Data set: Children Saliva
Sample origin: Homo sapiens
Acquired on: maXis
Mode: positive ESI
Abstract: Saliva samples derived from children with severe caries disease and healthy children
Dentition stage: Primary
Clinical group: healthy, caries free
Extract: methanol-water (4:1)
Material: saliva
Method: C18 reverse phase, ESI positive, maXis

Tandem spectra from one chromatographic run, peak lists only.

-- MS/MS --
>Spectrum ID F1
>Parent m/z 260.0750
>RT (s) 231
# m/z, rel_int
95.092, 141
120.076, 123
166.027, 103
167.018, 73
176.104, 115
180.152, 139
183.102, 161
184.047, 127
224.178, 111
240.070, 197
241.043, 123
258.077, 536
260.074, 999

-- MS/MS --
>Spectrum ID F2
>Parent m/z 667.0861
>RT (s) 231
# m/z, rel_int
295.187, 274
299.052, 151
309.972, 228
352.946, 140
353.177, 171
370.797, 137
380.979, 188
385.742, 208
489.393, 180
522.175, 137
569.255, 154
622.021, 999
623.026, 534
629.037, 185

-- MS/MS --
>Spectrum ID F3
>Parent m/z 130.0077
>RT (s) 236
# m/z, rel_int
88.978, 128
130.010, 999

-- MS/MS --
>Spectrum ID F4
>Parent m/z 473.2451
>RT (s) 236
# m/z, rel_int
174.040, 115
206.037, 70
227.097, 112
249.110, 180
363.159, 144
368.984, 74
376.686, 99
400.146, 34
413.209, 999
414.208, 240
415.220, 92
425.943, 99
429.138, 65
450.844, 70

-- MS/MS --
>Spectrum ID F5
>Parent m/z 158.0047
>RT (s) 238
# m/z, rel_int
77.005, 191
103.065, 117
106.989, 749
116.978, 237
117.957, 170
125.002, 577
134.985, 122
146.106, 44
147.997, 46
158.003, 999

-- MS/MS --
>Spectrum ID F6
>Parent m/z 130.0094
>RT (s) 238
# m/z, rel_int
78.996, 194
88.983, 229
107.000, 74
130.008, 999

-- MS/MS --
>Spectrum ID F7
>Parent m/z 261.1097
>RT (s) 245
# m/z, rel_int
177.041, 90
187.145, 140
188.052, 122
193.025, 82
204.133, 100
225.144, 70
246.888, 153
261.107, 999

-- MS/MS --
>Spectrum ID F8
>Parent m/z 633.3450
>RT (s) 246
# m/z, rel_int
177.082, 474
193.080, 235
207.100, 999
208.101, 298
225.105, 332
253.143, 322
268.077, 245
269.130, 617
283.154, 467
301.160, 359
315.175, 314
539.284, 319
575.883, 237
584.312, 266

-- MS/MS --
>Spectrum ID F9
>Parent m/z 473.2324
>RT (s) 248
# m/z, rel_int
163.074, 103
164.939, 119
208.104, 101
228.114, 116
240.797, 131
262.865, 103
381.184, 97
383.116, 89
383.197, 94
411.245, 98
413.254, 144
433.040, 141
470.194, 97
473.230, 999

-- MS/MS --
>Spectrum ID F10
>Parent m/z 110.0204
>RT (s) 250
# m/z, rel_int
87.003, 999
90.005, 771
99.010, 838
110.023, 906

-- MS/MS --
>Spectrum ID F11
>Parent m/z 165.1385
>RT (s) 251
# m/z, rel_int
95.113, 116
96.078, 580
97.102, 71
111.114, 519
121.100, 31
125.992, 116
138.125, 999
138.164, 111
147.967, 34
165.141, 582

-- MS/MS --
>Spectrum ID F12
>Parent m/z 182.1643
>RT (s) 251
# m/z, rel_int
96.970, 311
97.966, 246
106.036, 250
113.961, 65
124.046, 257
140.960, 181
141.958, 999
159.968, 800
160.940, 298
164.163, 44
165.136, 226
165.173, 79
182.167, 301

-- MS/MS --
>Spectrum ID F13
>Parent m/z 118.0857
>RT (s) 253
# m/z, rel_int
77.030, 84
118.086, 999

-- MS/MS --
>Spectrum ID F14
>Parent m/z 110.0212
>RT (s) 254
# m/z, rel_int
77.997, 980
87.005, 847
99.015, 999

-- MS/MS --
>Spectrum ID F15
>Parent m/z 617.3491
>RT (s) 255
# m/z, rel_int
165.086, 374
177.088, 392
195.099, 768
207.072, 111
207.098, 666
253.144, 94
271.148, 328
283.154, 452
315.177, 110
359.200, 330
553.281, 123
585.319, 999
586.323, 393
587.341, 98

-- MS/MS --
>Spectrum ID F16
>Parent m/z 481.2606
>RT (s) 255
# m/z, rel_int
177.086, 512
178.087, 104
207.097, 999
223.129, 227
267.027, 111
267.120, 128
283.159, 452
284.153, 125
329.196, 111
331.186, 146
359.202, 759
377.212, 226
389.219, 135
464.161, 161

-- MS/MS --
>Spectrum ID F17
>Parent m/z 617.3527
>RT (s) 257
# m/z, rel_int
165.083, 281
177.086, 602
195.098, 648
283.150, 678
315.172, 999
356.996, 220
359.205, 397
377.210, 220
395.937, 232
520.041, 272
543.860, 260
559.915, 232
569.111, 397
585.316, 803

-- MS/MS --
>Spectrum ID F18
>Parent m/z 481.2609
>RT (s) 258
# m/z, rel_int
177.087, 514
181.117, 153
207.098, 619
208.096, 165
253.139, 418
283.154, 328
284.162, 309
329.189, 334
359.201, 999
386.823, 140
389.214, 138
419.203, 146
426.976, 153
475.188, 146

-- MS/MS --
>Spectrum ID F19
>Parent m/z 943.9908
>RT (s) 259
# m/z, rel_int
194.843, 115
228.131, 175
280.789, 209
422.954, 115
456.333, 149
472.940, 131
481.206, 102
537.896, 109
581.921, 213
621.917, 137
625.415, 163
798.655, 105
930.185, 105
943.986, 999

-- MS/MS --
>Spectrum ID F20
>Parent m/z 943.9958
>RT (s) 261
# m/z, rel_int
245.126, 179
456.232, 144
609.090, 133
633.077, 122
685.252, 179
744.064, 195
757.971, 252
852.798, 111
882.992, 130
889.062, 179
907.005, 215
940.181, 125
941.643, 168
944.001, 999

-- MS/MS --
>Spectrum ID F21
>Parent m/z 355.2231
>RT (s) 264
# m/z, rel_int
97.991, 130
151.041, 128
152.026, 163
197.110, 141
229.091, 115
236.130, 999
237.132, 202
253.126, 127
264.126, 157
265.124, 89
267.136, 166
296.972, 98
310.161, 526
311.169, 157

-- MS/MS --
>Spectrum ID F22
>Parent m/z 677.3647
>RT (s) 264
# m/z, rel_int
163.070, 250
177.089, 350
207.101, 999
239.137, 252
253.138, 237
269.137, 305
283.151, 820
329.197, 323
345.191, 321
359.204, 468
551.264, 339
583.312, 237
613.339, 289
615.319, 331

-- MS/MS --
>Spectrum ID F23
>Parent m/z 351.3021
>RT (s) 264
# m/z, rel_int
164.080, 88
193.087, 161
264.165, 151
268.231, 127
278.213, 458
283.117, 98
285.166, 98
292.836, 153
297.031, 118
306.924, 33
310.886, 155
333.218, 125
349.248, 78
351.301, 999

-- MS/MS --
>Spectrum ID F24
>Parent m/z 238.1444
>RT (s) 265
# m/z, rel_int
157.961, 130
177.087, 94
178.034, 67
178.128, 573
183.059, 83
238.141, 999

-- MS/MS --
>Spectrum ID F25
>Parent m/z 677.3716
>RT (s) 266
# m/z, rel_int
177.091, 804
207.095, 999
218.900, 253
283.153, 677
493.069, 357
522.313, 288
551.293, 306
552.280, 298
553.298, 533
583.301, 341
585.226, 256
615.336, 248
645.343, 368
659.383, 376

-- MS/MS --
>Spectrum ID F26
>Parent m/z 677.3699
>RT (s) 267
# m/z, rel_int
177.087, 999
207.098, 903
225.110, 481
239.121, 418
267.125, 405
283.145, 778
316.134, 468
359.204, 389
583.305, 410
613.234, 435
613.312, 410
627.330, 372
638.049, 418
645.334, 916

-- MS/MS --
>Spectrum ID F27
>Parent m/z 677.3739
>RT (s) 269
# m/z, rel_int
163.073, 909
177.087, 937
207.097, 999
208.099, 444
225.111, 347
231.070, 319
283.096, 288
283.146, 586
301.168, 323
327.022, 326
345.183, 385
476.227, 330
613.327, 364
645.354, 489

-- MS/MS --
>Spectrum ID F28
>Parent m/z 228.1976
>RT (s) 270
# m/z, rel_int
93.073, 599
95.081, 874
101.984, 724
113.986, 418
135.119, 656
137.093, 506
151.002, 300
175.148, 250
193.152, 206
212.168, 331
228.201, 999

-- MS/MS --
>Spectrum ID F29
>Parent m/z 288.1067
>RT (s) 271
# m/z, rel_int
137.035, 94
166.028, 106
167.020, 168
180.940, 119
187.120, 177
219.132, 174
222.898, 135
239.119, 138
246.063, 154
268.055, 151
268.094, 115
269.181, 142
286.246, 182
288.106, 999

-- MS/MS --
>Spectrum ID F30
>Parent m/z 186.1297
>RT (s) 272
# m/z, rel_int
98.936, 644
101.059, 670
117.967, 516
129.958, 469
130.092, 87
145.950, 483
149.134, 489
153.950, 282
158.114, 604
163.112, 999
164.109, 422
